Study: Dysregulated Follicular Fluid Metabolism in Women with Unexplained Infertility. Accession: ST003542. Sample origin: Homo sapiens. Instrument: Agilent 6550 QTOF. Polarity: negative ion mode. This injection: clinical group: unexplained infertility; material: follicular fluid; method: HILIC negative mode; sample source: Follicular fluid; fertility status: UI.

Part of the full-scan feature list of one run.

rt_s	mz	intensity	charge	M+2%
307	655.0151	1.7e3	-	-
307	755.0271	1.6e3	-	-
307	707.0177	1.5e3	-	-
307	705.0201	1.5e3	-	-
307	980.0466	1.5e3	-	-
307	816.0325	1.5e3	-	-
307	882.0364	1.4e3	-	-
307	746.0311	1.4e3	-	-
307	924.0385	1.4e3	-	-
307	824.0342	1.4e3	-	-
307	776.0344	1.3e3	-	-
307	726.0221	1.2e3	-	-
307	613.0121	1.2e3	-	-
307	591.4556	1.2e3	-	-
307	724.0177	1.1e3	-	-
307	670.0245	1.1e3	-	-
307	388.1265	1.0e3	-	-
307	555.0074	8.7e2	-	-
309	745.0291	1.7e3	-	-
309	675.0177	1.7e3	1	-
309	912.0407	1.7e3	-	-
309	683.0187	1.6e3	1	91
309	649.0160	1.6e3	-	-
309	956.0402	1.6e3	-	-
309	653.0181	1.5e3	-	-
309	772.0285	1.4e3	-	-
309	830.0378	1.4e3	-	-
309	665.0173	1.4e3	-	-
309	681.0144	1.4e3	-	-
309	770.0330	1.4e3	-	-
309	822.0355	1.4e3	-	-
309	617.0150	1.4e3	-	-
309	864.0302	1.4e3	-	-
309	742.0307	1.4e3	-	-
309	662.0221	1.3e3	-	-
309	732.0291	1.3e3	-	-
309	221.8386	1.3e3	-	-
309	754.0308	1.3e3	-	-
309	635.0143	1.2e3	-	-
309	575.0111	1.2e3	-	-
309	896.0426	1.2e3	-	-
309	758.0354	1.2e3	-	-
309	581.0078	1.1e3	-	-
309	545.0101	1.1e3	-	-
309	690.0251	1.1e3	-	-
309	291.0970	1.1e3	-	-
309	634.0139	9.8e2	-	-
311	737.0239	1.7e3	1	110
311	775.0326	1.6e3	-	-
311	840.0371	1.6e3	-	-
311	854.0371	1.5e3	-	-
311	800.0341	1.5e3	-	-
311	607.0148	1.5e3	-	-
311	621.0117	1.4e3	-	-
311	906.0468	1.4e3	-	-
311	637.0180	1.4e3	1	-
311	960.0468	1.4e3	-	-
311	740.0340	1.3e3	-	-
311	928.0401	1.3e3	-	-
311	593.0106	1.3e3	-	-
311	517.0514	1.2e3	-	-
311	716.0267	1.2e3	-	-
311	543.0075	1.2e3	-	-
311	682.0280	1.1e3	-	-
311	646.0179	1.1e3	-	-
311	514.9990	1.0e3	-	-
313	774.0316	1.6e3	-	-
313	713.0215	1.6e3	-	-
313	852.0312	1.5e3	-	-
313	892.0386	1.5e3	-	-
313	756.0275	1.5e3	-	-
313	689.0172	1.5e3	-	-
313	704.0277	1.5e3	-	-
313	796.0316	1.4e3	-	-
313	802.5512	1.4e3	-	-
313	944.0463	1.4e3	-	-
313	645.0195	1.4e3	-	-
313	768.0334	1.3e3	-	-
313	730.0281	1.3e3	-	-
313	940.0453	1.3e3	-	-
313	609.0135	1.3e3	-	-
313	750.0344	1.2e3	-	-
313	714.0324	1.2e3	-	-
313	708.0239	1.2e3	-	-
313	557.0134	1.1e3	-	-
313	694.0224	1.1e3	-	-
313	579.0089	1.1e3	-	-
313	652.0186	9.9e2	-	-
313	519.0080	9.3e2	-	-
313	610.0203	9.2e2	-	-
316	657.0123	1.6e3	-	-
316	868.0393	1.5e3	-	-
316	706.0242	1.4e3	-	-
316	627.0172	1.4e3	-	-
316	780.0370	1.4e3	-	-
316	864.0405	1.4e3	-	-
316	884.0465	1.4e3	-	-
316	728.0273	1.3e3	-	-
316	198.8047	1.3e3	-	-
316	866.0465	1.3e3	-	-
316	726.0285	1.2e3	-	-
316	563.0079	1.2e3	-	-
316	601.0173	1.2e3	-	-
316	712.0263	1.2e3	-	-
316	555.0144	1.1e3	-	-
316	513.0067	1.1e3	-	-
316	644.0203	1.0e3	-	-
316	656.0167	9.9e2	-	-
319	742.5346	1.7e3	-	-
319	804.0318	1.6e3	-	-
319	801.0374	1.6e3	-	-
319	715.0230	1.5e3	-	-
319	792.0307	1.5e3	-	-
319	814.0415	1.5e3	-	-
319	667.0226	1.4e3	-	-
319	641.0203	1.4e3	-	-
319	613.0198	1.3e3	-	-
319	571.0111	1.3e3	-	-
319	886.0464	1.3e3	-	-
319	736.0302	1.3e3	-	-
319	838.0436	1.3e3	-	-
319	972.0510	1.2e3	-	-
319	611.0168	1.2e3	-	-
319	595.0206	1.2e3	-	-
319	587.0188	1.2e3	-	-
319	720.0244	1.2e3	-	-
319	583.0154	1.1e3	-	-
319	475.0035	1.0e3	-	-
319	309.0785	9.2e2	-	-
319	535.0111	8.7e2	-	-
323	687.0258	1.6e3	-	-
323	999.0541	1.4e3	-	-
323	631.3422	1.3e3	-	-
323	788.0353	1.3e3	-	-
323	752.0402	1.3e3	-	-
323	625.0127	1.3e3	-	-
323	573.0117	1.2e3	-	-
323	631.0229	1.2e3	-	-
323	257.8147	1.2e3	-	-
323	541.0111	1.2e3	-	-
323	700.0238	1.1e3	-	-
323	413.1055	1.0e3	-	-
323	525.0081	1.0e3	-	-
323	672.0220	1.0e3	-	-
325	729.0247	1.7e3	-	-
325	693.0231	1.7e3	-	-
325	677.0219	1.5e3	-	-
325	623.0209	1.5e3	-	-
325	639.0147	1.4e3	-	-
325	913.5644	1.4e3	-	-
325	633.0181	1.4e3	-	-
325	702.0257	1.3e3	-	-
325	710.0279	1.3e3	-	-
325	326.0251	1.2e3	-	-
325	881.0336	1.2e3	-	-
325	615.0182	1.2e3	-	-
325	654.0218	1.1e3	-	-
325	291.0440	1.1e3	-	-
325	297.0203	1.0e3	-	-
325	509.0026	1.0e3	-	-
325	537.0088	9.9e2	-	-
325	511.0086	8.8e2	-	-
328	699.4908	1.6e3	-	-
328	659.0169	1.5e3	-	-
328	821.0381	1.4e3	-	-
328	703.0290	1.4e3	-	-
328	186.0379	1.4e3	-	-
328	619.0153	1.3e3	-	-
328	649.0283	1.3e3	-	-
328	603.0137	1.2e3	-	-
328	605.0159	1.2e3	-	-
328	372.0380	1.2e3	-	-
328	698.0294	1.2e3	-	-
328	137.0314	1.1e3	-	-
328	674.0219	1.1e3	-	-
328	480.9997	1.1e3	-	-
328	531.0061	1.0e3	-	-
328	666.0248	9.4e2	-	-
330	794.0420	1.1e3	-	-
330	678.0155	1.1e3	-	-
338	912.0317	6.2e2	-	-
338	786.0194	6.1e2	-	-
338	729.0186	5.5e2	-	-
338	910.0309	5.5e2	-	-
339	578.8615	1.3e3	-	-
339	915.0276	6.4e2	-	-
339	751.0167	6.2e2	-	-
339	661.4396	5.9e2	-	-
340	510.8745	1.7e3	-	-
340	308.9119	1.5e3	-	-
340	376.8984	9.1e2	-	-
340	907.0229	7.7e2	-	-
340	849.0247	6.6e2	-	-
341	656.8762	1.2e3	-	-
341	646.8477	8.8e2	-	-
341	785.0221	7.8e2	-	-
341	583.2489	7.2e2	-	-
341	761.0237	6.9e2	-	-
341	714.8358	6.5e2	-	-
341	500.8454	6.5e2	-	-
341	758.0177	6.4e2	-	-
341	444.8866	6.3e2	-	-
341	848.0136	6.3e2	-	-
341	585.0110	4.6e2	-	-
342	240.9251	1.3e3	-	-
342	170.9410	1.1e3	-	-
342	296.8859	9.8e2	-	-
342	721.0155	7.5e2	-	-
342	801.0231	6.2e2	-	-
342	678.0265	6.0e2	-	-
342	432.8600	4.7e2	-	-
342	512.8716	4.7e2	-	-
342	543.0132	4.4e2	-	-
343	228.8980	7.0e2	-	-
343	712.0209	6.7e2	-	-
346	904.0241	7.1e2	-	-
346	961.0287	6.4e2	-	-
346	208.0694	5.9e2	-	-
346	696.0153	4.7e2	-	-
347	249.9685	7.4e2	-	-
347	937.0193	6.8e2	-	-
347	796.0184	5.3e2	-	-
347	577.0157	4.6e2	-	-
349	125.8969	1.5e3	-	-
349	516.2876	7.4e2	-	-
349	711.0086	6.4e2	-	-
349	989.0233	6.4e2	-	-
349	912.0510	4.9e2	-	-
350	879.0236	7.7e2	-	-
350	609.5487	7.5e2	-	-
350	737.0179	6.4e2	-	-
350	984.0319	6.2e2	-	-
350	637.0003	4.8e2	-	-
351	232.0559	1.4e3	-	-
351	115.9181	9.0e2	-	-
351	581.5189	8.6e2	-	-
351	932.0263	7.7e2	-	-
351	245.0935	6.9e2	-	-
351	890.0292	6.0e2	-	-
351	691.0225	5.9e2	-	-
351	653.0212	5.8e2	-	-
351	597.0083	4.9e2	-	-
352	137.0310	1.1e3	-	-
352	419.1483	1.0e3	-	-
352	119.0148	9.8e2	-	-
352	174.0562	9.0e2	-	-
352	671.0294	8.3e2	-	-
352	943.0305	7.5e2	-	-
352	938.0372	7.4e2	-	-
352	906.0250	7.3e2	-	-
352	958.0330	7.3e2	-	-
352	972.0351	6.2e2	-	-
352	669.0117	6.1e2	-	-
352	736.0205	5.5e2	-	-
353	291.0972	1.2e3	-	-
353	429.2609	1.2e3	-	-
353	465.2444	1.1e3	-	-
353	646.0161	7.6e2	-	-
353	362.1324	7.5e2	-	-
353	724.0219	6.8e2	-	-
353	615.0109	5.8e2	-	-
353	644.0291	5.2e2	-	-
353	668.0148	5.1e2	-	-
354	427.2826	1.5e3	-	-
354	115.0179	1.5e3	-	-
354	457.2926	1.1e3	-	-
354	960.0271	8.0e2	-	-
354	925.0228	7.7e2	-	-
354	741.0188	7.4e2	-	-
354	152.0318	7.3e2	-	-
354	263.1038	6.5e2	-	-
355	130.0847	1.4e3	-	-
357	731.0252	1.1e3	-	-
357	693.0261	9.9e2	-	-
357	699.0326	8.3e2	-	-
357	670.0243	6.7e2	-	-
359	797.0330	1.0e3	-	-
359	737.0274	1.0e3	-	-
359	818.0278	1.0e3	-	-
359	832.0362	9.9e2	-	-
359	753.0227	9.3e2	-	-
359	687.0240	9.2e2	-	-
359	776.0287	9.2e2	-	-
359	898.0338	9.1e2	-	-
359	838.0265	9.1e2	-	-
359	689.0172	9.0e2	-	-
359	297.0218	8.8e2	-	-
359	976.0315	8.8e2	-	-
359	291.0432	8.4e2	-	-
359	692.0350	8.1e2	-	-
359	836.0278	8.0e2	-	-
359	674.0202	7.6e2	-	-
359	605.0199	7.4e2	-	-
359	666.0258	7.0e2	-	-
359	684.0288	6.9e2	-	-
359	523.0120	6.1e2	-	-
361	937.0433	1.5e3	-	-
361	799.0343	1.2e3	-	-
361	777.0254	1.0e3	-	-
361	778.0384	9.9e2	-	-
361	757.0246	9.8e2	-	-
361	675.0254	9.3e2	-	-
361	671.0192	8.8e2	-	-
361	679.0316	8.5e2	-	-
361	711.0268	8.5e2	-	-
361	746.0288	8.3e2	-	-
361	121.0271	8.0e2	-	-
361	714.0179	8.0e2	-	-
361	643.0219	7.9e2	-	-
361	587.0133	7.8e2	-	-
361	623.0163	7.7e2	-	-
361	597.0290	7.6e2	-	-
361	621.0214	7.2e2	-	-
364	891.0370	1.5e3	-	-
364	971.0467	1.5e3	1	-
364	975.0493	1.4e3	1	-
364	863.0361	1.4e3	-	-
364	943.0441	1.4e3	-	-
364	785.0316	1.3e3	1	-
364	960.0480	1.3e3	-	-
364	963.0450	1.3e3	1	-
364	819.0303	1.3e3	-	-
364	845.0276	1.3e3	-	-
364	927.0464	1.2e3	-	-
364	180.9875	1.2e3	-	-
364	849.0347	1.2e3	-	-
364	896.0473	1.2e3	-	-
364	733.0250	1.2e3	-	-
364	823.0361	1.1e3	-	-
364	779.0316	1.1e3	-	-
364	884.0455	1.1e3	-	-
364	783.0391	1.1e3	-	-
364	763.0285	1.1e3	-	-
364	948.0488	1.1e3	-	-
364	810.0345	1.1e3	-	-
364	717.0237	1.1e3	-	-
364	793.0359	1.0e3	-	-
364	812.0361	1.0e3	-	-
364	984.0485	1.0e3	-	-
364	669.0189	1.0e3	-	-
364	765.0265	9.9e2	-	-
364	708.0322	9.6e2	-	-
364	794.0286	9.4e2	-	-
364	741.0309	9.3e2	-	-
364	186.0388	9.1e2	-	-
364	659.0279	8.7e2	-	-
364	615.0223	8.5e2	-	-
364	732.0292	8.5e2	-	-
364	702.0247	8.3e2	-	-
364	686.0282	8.1e2	-	-
364	660.0314	8.0e2	-	-
364	635.0250	7.6e2	-	-
364	704.0298	7.5e2	-	-
364	583.0200	7.4e2	-	-
364	619.0201	7.4e2	-	-
364	159.0081	6.2e2	-	-
366	999.0498	1.4e3	-	-
366	921.0452	1.4e3	1	97
366	901.0409	1.4e3	1	-
366	991.0504	1.4e3	-	-
366	805.0246	1.3e3	-	-
366	869.0338	1.3e3	-	-
366	889.0410	1.3e3	1	-
366	909.0356	1.3e3	-	-
366	936.0530	1.3e3	-	-
366	993.0507	1.3e3	1	108
366	801.0309	1.2e3	-	-
366	997.0443	1.2e3	1	-
366	978.0491	1.2e3	-	-
366	905.0407	1.2e3	-	-
366	906.0457	1.2e3	-	-
366	825.0338	1.2e3	1	-
366	771.0298	1.2e3	-	-
366	803.0299	1.1e3	-	-
366	867.0347	1.1e3	-	-
366	920.0459	1.1e3	-	-
366	781.0361	1.1e3	-	-
366	840.0402	1.1e3	-	-
366	853.0367	1.1e3	-	-
366	701.0247	1.1e3	-	-
366	802.0392	1.1e3	2	-
366	761.0310	1.0e3	-	-
366	800.0385	1.0e3	-	-
366	954.0455	1.0e3	-	-
366	713.0253	9.7e2	-	-
366	764.0326	9.6e2	-	-
366	633.0191	9.5e2	-	-
366	723.0268	9.4e2	-	-
366	664.0229	9.4e2	-	-
366	655.0261	9.2e2	-	-
366	758.0357	8.8e2	-	-
366	645.0180	8.8e2	-	-
366	627.0181	8.7e2	-	-
366	637.0193	8.6e2	-	-
366	638.0185	8.2e2	-	-
366	724.0326	8.1e2	-	-
366	639.0199	7.9e2	-	-
366	603.0233	7.4e2	-	-
366	698.0307	7.2e2	-	-
370	979.0466	1.5e3	1	82
